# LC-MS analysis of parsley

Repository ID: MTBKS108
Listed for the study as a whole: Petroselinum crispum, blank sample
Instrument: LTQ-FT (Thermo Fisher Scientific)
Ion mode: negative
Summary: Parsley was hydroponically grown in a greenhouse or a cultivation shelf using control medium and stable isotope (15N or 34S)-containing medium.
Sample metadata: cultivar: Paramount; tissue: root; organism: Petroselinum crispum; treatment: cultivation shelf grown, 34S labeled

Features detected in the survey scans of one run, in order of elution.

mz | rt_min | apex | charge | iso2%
673.227 | 70.22 | 2.1e4 | - | -
479.854 | 70.22 | 1.9e4 | - | -
483.075 | 70.22 | 1.9e4 | - | -
839.173 | 70.22 | 1.9e4 | - | -
966.132 | 70.22 | 1.8e4 | - | -
671.970 | 70.22 | 1.6e4 | - | -
840.153 | 70.22 | 1.6e4 | - | -
674.489 | 70.22 | 1.5e4 | - | -
480.494 | 70.22 | 1.5e4 | - | -
450.507 | 70.22 | 1.5e4 | - | -
502.504 | 70.22 | 1.5e4 | - | -
516.235 | 70.22 | 1.3e4 | - | -
517.349 | 70.22 | 1.3e4 | - | -
843.105 | 70.26 | 5.2e4 | - | -
517.721 | 70.26 | 4.5e4 | - | -
1376.122 | 70.26 | 4.5e4 | 2 | -
962.256 | 70.26 | 4.2e4 | - | -
1102.421 | 70.26 | 4.1e4 | 1 | -
750.211 | 70.26 | 3.9e4 | - | -
562.076 | 70.26 | 3.9e4 | - | -
612.651 | 70.26 | 3.6e4 | - | -
1124.128 | 70.26 | 3.5e4 | - | -
747.096 | 70.26 | 3.4e4 | - | -
516.977 | 70.26 | 3.3e4 | - | -
1120.628 | 70.26 | 3.2e4 | - | -
677.027 | 70.26 | 3.1e4 | - | -
110.050 | 70.26 | 3.0e4 | - | -
748.650 | 70.26 | 3.0e4 | - | -
481.137 | 70.26 | 2.8e4 | - | -
1099.449 | 70.26 | 2.8e4 | 1 | -
561.200 | 70.26 | 2.6e4 | - | -
1127.651 | 70.26 | 2.5e4 | - | -
483.724 | 70.26 | 2.1e4 | - | -
1125.887 | 70.26 | 1.9e4 | - | -
518.467 | 70.26 | 1.8e4 | - | -
1348.943 | 70.26 | 1.8e4 | - | -
615.796 | 70.26 | 1.7e4 | - | -
613.696 | 70.26 | 1.6e4 | 2 | -
1139.442 | 70.26 | 1.6e4 | - | -
1354.018 | 70.26 | 1.5e4 | - | -
